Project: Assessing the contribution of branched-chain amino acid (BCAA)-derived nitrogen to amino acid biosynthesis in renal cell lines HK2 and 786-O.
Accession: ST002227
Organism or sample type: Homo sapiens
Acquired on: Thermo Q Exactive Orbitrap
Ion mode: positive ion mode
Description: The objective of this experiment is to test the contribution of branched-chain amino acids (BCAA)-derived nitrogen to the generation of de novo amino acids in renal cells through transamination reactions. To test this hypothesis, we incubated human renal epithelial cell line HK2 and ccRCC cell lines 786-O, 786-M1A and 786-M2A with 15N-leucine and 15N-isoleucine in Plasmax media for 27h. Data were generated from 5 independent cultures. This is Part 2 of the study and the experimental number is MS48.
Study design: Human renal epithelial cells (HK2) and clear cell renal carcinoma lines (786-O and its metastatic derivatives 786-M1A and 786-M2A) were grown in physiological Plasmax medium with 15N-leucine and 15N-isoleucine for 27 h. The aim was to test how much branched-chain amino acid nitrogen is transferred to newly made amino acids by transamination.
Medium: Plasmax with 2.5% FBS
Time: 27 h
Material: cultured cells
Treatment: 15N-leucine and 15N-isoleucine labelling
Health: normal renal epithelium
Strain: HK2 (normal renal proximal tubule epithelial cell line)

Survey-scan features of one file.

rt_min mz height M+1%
3.44 115.069 7.3e6 1
3.44 136.048 7.1e6 4
3.44 115.063 1.7e6 -
3.44 249.106 1.4e6 9
3.44 114.062 1.2e6 -
3.46 83.060 1.9e6 -
3.57 167.089 1.6e6 -
3.59 210.133 2.2e6 9
3.59 189.073 1.9e6 6
3.62 124.086 2.0e6 -
3.64 166.086 3.9e7 10
3.64 120.080 1.5e7 8
3.64 194.084 3.5e6 -
3.64 83.060 2.0e6 -
3.68 104.070 4.5e6 -
3.77 104.070 4.8e6 -
3.96 132.101 2.8e6 12
4.05 114.091 2.1e6 -
4.09 87.093 1.3e6 -
4.15 114.091 2.1e6 -
4.17 132.101 2.4e7 6
4.20 133.098 2.6e7 0
4.20 87.093 2.7e6 -
4.22 206.126 1.7e6 14
4.28 204.122 2.7e8 10
4.28 162.075 1.4e7 6
4.28 104.070 6.2e6 -
4.28 163.072 2.7e6 8
4.28 114.091 2.2e6 -
4.28 101.071 2.0e6 -
4.28 84.044 1.7e6 -
4.28 130.049 1.6e6 -
4.28 100.112 1.2e6 -
4.30 83.060 2.5e6 7
4.37 118.086 4.4e8 -
4.37 124.086 2.2e6 -
4.41 118.089 2.3e6 -
4.41 127.072 1.5e6 -
4.41 118.051 1.3e6 -
4.45 118.086 5.4e8 0
4.45 119.089 2.9e7 2
4.45 84.044 1.4e6 -
4.47 235.164 1.8e6 -
4.49 118.082 4.5e6 2
4.49 119.083 2.0e6 -
4.49 118.098 1.6e6 -
4.49 118.121 1.4e6 -
4.51 86.096 2.8e6 6
4.56 83.060 2.3e6 -
4.58 87.093 2.1e6 -
4.62 133.031 1.7e6 -
4.71 248.148 6.9e6 12
4.71 111.066 1.8e6 -
4.73 141.113 1.2e6 -
4.77 150.058 1.1e7 5
4.77 133.031 2.9e6 6
4.80 114.091 2.1e6 -
4.80 84.044 1.2e6 -
4.84 111.116 1.2e6 -
4.95 124.086 2.0e6 -
5.07 124.086 1.9e6 -
5.07 84.044 1.2e6 -
5.09 205.096 3.0e7 12
5.09 188.070 2.1e7 12
5.12 104.070 5.6e6 -
5.12 234.076 4.0e6 -
5.20 159.091 1.7e6 -
5.40 142.159 1.6e7 10
5.52 143.162 1.4e6 -
5.57 124.087 2.0e6 -
5.63 128.143 1.7e6 9
5.63 119.089 1.2e6 -
5.63 84.044 1.1e6 -
5.67 80.131 5.4e6 -
5.67 125.130 1.3e6 -
5.69 83.060 2.4e6 -
5.76 124.087 2.1e6 -
5.76 101.071 1.8e6 6
5.76 116.070 1.5e6 -
5.78 118.086 2.5e7 6
5.78 171.112 6.6e6 -
5.78 119.083 2.5e6 8
5.84 125.130 2.1e6 -
5.84 130.159 1.7e6 -
5.84 84.044 1.3e6 -
5.87 126.136 7.7e7 5
5.87 80.131 9.5e6 -
5.87 104.070 4.8e6 -
5.87 190.107 3.0e6 11
5.87 214.090 1.8e6 -
5.87 364.267 1.5e6 21
5.87 167.162 1.5e6 -
5.89 194.084 7.8e6 -
5.93 212.094 4.0e7 7
5.93 100.112 1.2e6 8
5.95 130.159 2.4e6 8
5.97 170.092 4.2e6 9
5.99 124.087 2.3e6 -
6.01 116.065 1.4e6 -
6.07 116.070 3.6e8 -
6.12 116.082 2.2e6 -
6.22 116.104 1.8e6 -
6.24 354.201 1.5e6 -
6.26 116.070 7.9e8 0
6.26 117.069 1.2e6 -
6.28 231.133 2.2e6 15
6.30 309.146 1.2e6 -
6.32 116.083 3.9e6 5
6.32 116.058 3.7e6 10
6.35 327.157 6.5e6 14
6.35 157.097 4.2e6 10
6.35 194.047 1.7e6 -
6.35 160.034 1.6e6 -
6.37 116.070 8.7e8 6
6.37 117.067 5.5e7 -
6.37 84.044 1.8e6 -
6.37 100.112 1.2e6 -
6.39 138.052 1.7e6 -
6.43 116.057 3.2e6 -
6.45 116.105 1.5e6 -
6.47 116.084 2.8e6 -
6.49 162.112 3.0e6 -
6.51 116.037 1.2e6 -
6.53 116.066 3.7e6 -
6.59 104.070 2.4e6 7
6.82 124.087 1.7e6 -
6.95 124.087 1.7e6 -
7.02 162.112 4.3e8 -
7.06 285.046 1.4e6 -
7.06 554.055 1.2e6 -
7.06 716.059 1.2e6 -
7.08 448.049 2.3e6 -
7.10 713.064 2.2e7 9
7.10 711.067 1.9e7 8
7.10 709.070 9.2e6 8
7.10 162.117 3.2e6 -
7.10 707.073 2.3e6 9
7.10 342.043 1.4e6 -
7.10 552.058 1.3e6 -
7.12 717.058 9.9e6 6
7.12 446.052 3.9e6 -
7.12 338.049 3.6e6 -
7.12 444.055 3.4e6 -
7.12 497.058 3.3e6 -
7.12 501.052 3.1e6 -
7.12 340.046 2.9e6 -
7.12 721.052 1.5e6 -
7.12 391.052 1.4e6 -
7.12 393.049 1.3e6 -
7.12 660.061 1.2e6 -
7.14 499.055 3.9e6 -
7.14 336.052 1.9e6 -
7.14 503.049 1.7e6 -
7.14 605.061 1.2e6 35
7.14 442.058 1.2e6 -
7.16 162.112 6.5e8 -
7.19 102.091 1.5e6 -
7.21 162.131 2.8e6 -
7.25 162.112 7.9e8 8
7.25 136.075 6.2e6 12
7.25 165.054 5.8e6 10
7.25 163.109 2.8e6 -
7.25 83.060 2.8e6 8
7.27 182.080 3.2e7 9
7.27 123.044 2.0e6 6
7.27 84.044 1.4e6 -
7.29 162.133 3.2e6 8
7.29 170.092 1.3e6 -
7.29 162.100 1.2e6 -
7.31 162.119 5.3e6 -
7.31 239.138 5.3e6 -
7.31 164.116 4.4e6 -
7.31 117.067 1.8e6 5
7.31 162.123 1.4e6 -
7.31 162.053 1.3e6 -
7.33 116.070 2.8e7 6
7.33 104.070 4.1e6 -
7.35 162.132 3.5e6 7
7.35 124.087 2.0e6 -
7.38 162.093 2.8e6 -
7.38 162.168 1.5e6 7
7.44 171.112 6.0e6 -
7.44 146.117 2.1e6 8
7.50 101.071 1.7e6 -
7.50 84.044 1.2e6 -
7.53 171.112 6.8e6 -
7.57 104.070 8.3e6 -
7.59 124.087 2.1e6 -
7.61 111.116 1.2e6 -
7.63 114.091 2.3e6 8
7.63 261.120 1.3e6 14
7.65 104.070 1.3e7 -
7.67 100.112 1.3e6 -
7.67 84.044 1.2e6 -
7.76 104.070 1.7e7 5
7.76 205.067 1.3e7 7
7.76 118.086 1.4e6 -
7.76 84.044 1.2e6 -
7.78 198.088 2.2e6 7
7.86 111.066 1.9e6 -
